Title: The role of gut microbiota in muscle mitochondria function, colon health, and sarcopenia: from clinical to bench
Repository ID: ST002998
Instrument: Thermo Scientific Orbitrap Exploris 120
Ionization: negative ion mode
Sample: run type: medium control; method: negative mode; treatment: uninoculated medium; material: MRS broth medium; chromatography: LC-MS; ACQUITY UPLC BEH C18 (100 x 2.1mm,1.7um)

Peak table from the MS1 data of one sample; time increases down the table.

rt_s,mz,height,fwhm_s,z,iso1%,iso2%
6,126.0,4.1e4,9,-,-,-
7,297.2,5.0e4,4,-,-,-
11,297.2,4.2e4,4,-,-,-
13,283.2,4.1e5,6,-,-,-
13,296.1,5.8e4,4,-,-,-
13,224.2,4.3e4,3,-,-,-
13,126.0,4.1e4,3,-,-,-
14,231.0,6.8e5,3,-,-,-
14,349.2,5.2e5,3,-,-,-
14,285.1,3.3e5,3,-,-,-
14,291.1,2.4e5,3,-,-,-
14,219.0,1.9e5,4,-,-,-
15,337.2,1.5e6,3,-,-,-
15,226.0,1.4e6,3,1,4,6
15,377.1,1.4e6,3,1,20,13
15,293.0,9.4e5,4,-,-,-
15,381.2,9.1e5,2,-,-,-
15,473.3,8.9e5,3,-,-,-
15,421.2,4.6e5,3,1,18,-
15,80.0,2.2e5,6,-,-,-
15,160.9,1.6e5,3,-,-,-
15,281.2,1.0e5,7,-,-,-
15,397.2,1.2e6,3,1,17,-
15,158.9,1.1e6,3,-,-,-
15,417.2,6.1e5,3,-,-,-
15,425.3,5.0e5,3,-,-,-
15,183.0,4.9e5,3,-,-,-
15,230.0,4.8e5,3,-,-,-
15,249.2,4.0e5,2,-,-,-
15,235.0,3.9e5,3,-,-,-
15,365.2,2.7e5,6,-,-,-
15,250.1,2.5e5,3,-,-,-
15,485.3,2.5e5,4,-,-,-
15,409.2,1.8e5,3,-,-,-
15,162.9,1.8e5,3,-,-,-
16,309.0,1.5e6,3,-,-,-
16,212.0,9.6e5,3,-,-,-
16,323.2,5.4e5,3,-,-,-
16,153.0,4.9e5,3,-,-,-
16,139.0,3.9e5,4,-,-,-
16,393.1,3.8e5,3,-,-,-
16,168.0,3.6e5,5,-,-,-
16,214.0,2.5e5,4,-,-,-
16,211.0,1.6e5,7,-,-,-
16,323.1,1.3e5,8,-,-,-
17,91.0,1.6e6,3,-,-,-
17,491.3,7.2e5,2,-,-,-
17,315.1,7.0e5,5,-,-,-
17,167.0,5.8e5,7,-,-,-
17,149.0,5.7e5,5,-,-,-
17,371.1,4.9e5,3,-,-,-
17,564.4,3.3e5,3,-,-,-
17,433.1,1.2e5,5,-,-,-
17,491.1,5.4e4,5,-,-,-
18,205.1,1.3e6,3,1,24,-
18,351.2,7.4e5,3,-,-,-
18,233.2,5.8e5,2,-,-,-
18,373.0,5.7e5,3,-,-,-
18,396.2,4.3e5,3,-,-,-
18,81.0,4.0e5,5,-,-,-
18,447.1,3.6e5,4,-,-,-
18,211.1,3.5e5,4,-,-,-
18,218.1,2.9e5,5,-,-,-
18,289.0,2.1e5,5,-,-,-
18,883.7,1.8e5,2,1,70,-
18,431.1,1.6e5,3,-,-,-
18,375.1,1.6e5,4,-,-,-
18,1174.8,1.5e5,2,-,-,-
18,281.0,1.4e5,5,-,-,-
18,204.0,1.0e6,4,-,-,-
18,177.1,1.0e6,3,-,-,-
18,242.0,7.1e5,3,-,-,-
18,257.1,6.8e5,3,-,-,-
18,186.1,6.7e5,2,-,-,-
18,202.1,6.4e5,3,-,-,-
18,169.0,4.0e5,5,-,-,-
18,253.0,3.1e5,2,-,-,-
18,284.2,2.6e5,4,-,-,-
18,198.0,1.9e5,8,-,-,-
19,85.0,1.5e6,3,-,-,-
19,777.5,1.5e6,2,1,58,16
19,473.2,1.1e6,3,-,-,-
19,733.5,1.0e6,3,1,55,-
19,207.0,4.3e5,4,-,-,-
19,649.5,4.2e5,3,-,-,-
19,171.0,4.1e5,3,-,-,-
19,332.2,3.0e5,4,-,-,-
19,751.5,1.5e5,5,-,-,-
20,172.0,1.5e6,3,-,-,-
20,248.1,1.4e6,3,-,-,-
20,821.5,1.1e6,3,1,47,19
20,251.1,1.1e6,3,-,-,-
20,135.0,4.7e5,3,-,-,-
20,737.5,4.1e5,2,-,-,-
20,263.0,3.9e5,3,-,-,-
20,868.5,2.8e5,3,-,-,-
20,95.9,2.6e5,3,-,-,-
20,912.6,2.6e5,4,-,-,-
20,577.5,2.2e5,3,-,-,-
20,1175.8,7.9e4,5,-,-,-
20,198.1,1.6e6,3,-,-,-
20,237.0,1.6e6,3,-,-,-
20,234.1,1.5e6,3,1,23,25
20,909.6,1.5e6,3,1,36,14
20,997.6,1.4e6,2,1,52,23
20,214.1,1.3e6,3,-,-,-
20,276.1,1.3e6,3,-,-,-
20,295.2,1.3e6,3,-,-,-
20,953.6,1.3e6,2,1,53,18
20,377.2,1.1e6,3,-,-,-
20,171.1,1.1e6,3,-,-,-
20,865.6,1.1e6,3,1,47,17
20,151.0,1.1e6,3,-,-,-
20,1041.7,1.0e6,4,1,58,28
20,174.1,9.7e5,3,-,-,-
20,340.1,9.2e5,2,-,-,-
20,277.1,8.7e5,3,-,-,-
20,170.1,8.5e5,3,-,-,-
20,869.6,7.6e5,2,-,-,-
20,366.2,7.5e5,3,-,-,-
20,301.2,7.2e5,3,1,32,-
20,262.1,7.2e5,3,-,-,-
20,363.2,6.9e5,2,-,-,-
20,1085.7,6.8e5,3,1,51,24
20,238.1,6.8e5,6,-,-,-
20,957.6,5.8e5,2,1,63,-
20,173.1,5.8e5,3,-,-,-
20,913.6,5.5e5,2,-,-,-
20,307.2,5.5e5,4,1,23,-
20,825.6,5.3e5,2,1,78,-
20,303.2,5.0e5,3,-,-,-
20,315.3,4.8e5,2,-,-,-
20,487.3,4.4e5,3,-,-,-
20,277.2,4.4e5,5,-,-,-
20,936.6,4.3e5,2,1,58,-
20,781.5,4.3e5,2,1,35,-
20,292.1,4.1e5,3,-,-,-
20,980.6,3.9e5,2,-,-,-
20,427.3,3.9e5,3,-,-,-
20,1024.6,3.5e5,2,-,-,-
20,1129.7,3.5e5,3,1,76,-
20,471.3,3.5e5,3,-,-,-
20,107.0,3.4e5,4,-,-,-
20,892.6,3.4e5,2,1,52,-
20,619.4,3.4e5,3,-,-,-
20,70.3,3.0e5,2,-,-,-
20,848.5,3.0e5,3,-,-,-
20,839.6,2.9e5,4,-,-,-
20,213.2,2.8e5,4,-,-,-
20,575.4,2.7e5,3,-,-,-
20,376.2,2.6e5,3,-,-,-
20,347.1,2.5e5,5,-,-,-
20,515.4,2.4e5,3,-,-,-
20,559.4,2.4e5,3,-,-,-
20,927.6,2.3e5,2,-,-,-
20,1156.7,2.0e5,4,-,-,-
20,808.5,1.8e5,2,-,-,-
20,308.1,1.7e5,4,-,-,-
20,305.1,1.7e5,3,-,-,-
20,603.4,1.6e5,3,-,-,-
20,317.1,1.5e5,4,-,-,-
20,1089.7,1.4e5,3,-,-,-
20,795.5,1.3e5,5,-,-,-
20,531.3,1.3e5,4,-,-,-
20,707.5,1.3e5,3,-,-,-
21,195.9,1.2e6,3,-,-,-
21,210.0,9.0e5,3,-,-,-
21,1001.7,3.7e5,4,-,-,-
21,362.1,2.3e5,5,-,-,-
21,1045.7,2.2e5,3,-,-,-
21,527.3,8.9e4,5,-,-,-
21,1133.8,8.0e4,4,-,-,-
21,98.0,8.5e5,17,-,-,-
22,319.1,3.9e5,4,-,-,-
23,141.0,1.1e6,4,-,-,-
23,391.2,1.5e5,3,-,-,-
23,629.3,1.1e5,3,-,-,-
23,105.0,8.8e4,3,-,-,-
23,558.3,8.5e4,3,-,-,-
23,645.3,5.8e5,4,1,27,-
23,601.3,4.4e5,4,1,45,-
23,777.4,4.3e5,5,-,-,-
23,252.0,3.3e5,3,-,-,-
23,690.4,2.2e5,7,-,-,-
23,672.3,2.0e5,3,-,-,-
23,716.4,1.8e5,3,-,-,-
23,628.3,1.4e5,3,-,-,-
23,693.4,1.3e5,3,-,-,-
23,761.4,8.4e4,3,-,-,-
23,100.0,5.8e4,3,-,-,-
24,278.1,7.7e5,3,-,-,-
24,605.3,1.5e5,3,-,-,-
24,561.3,1.2e5,3,-,-,-
24,584.3,9.5e4,3,-,-,-
25,237.0,1.4e6,3,-,-,-
25,244.1,1.2e6,3,-,-,-
25,309.3,9.8e5,3,-,-,-
25,363.3,5.7e5,4,-,-,-
25,299.2,3.9e5,5,-,-,-
25,869.6,2.2e5,2,-,-,-
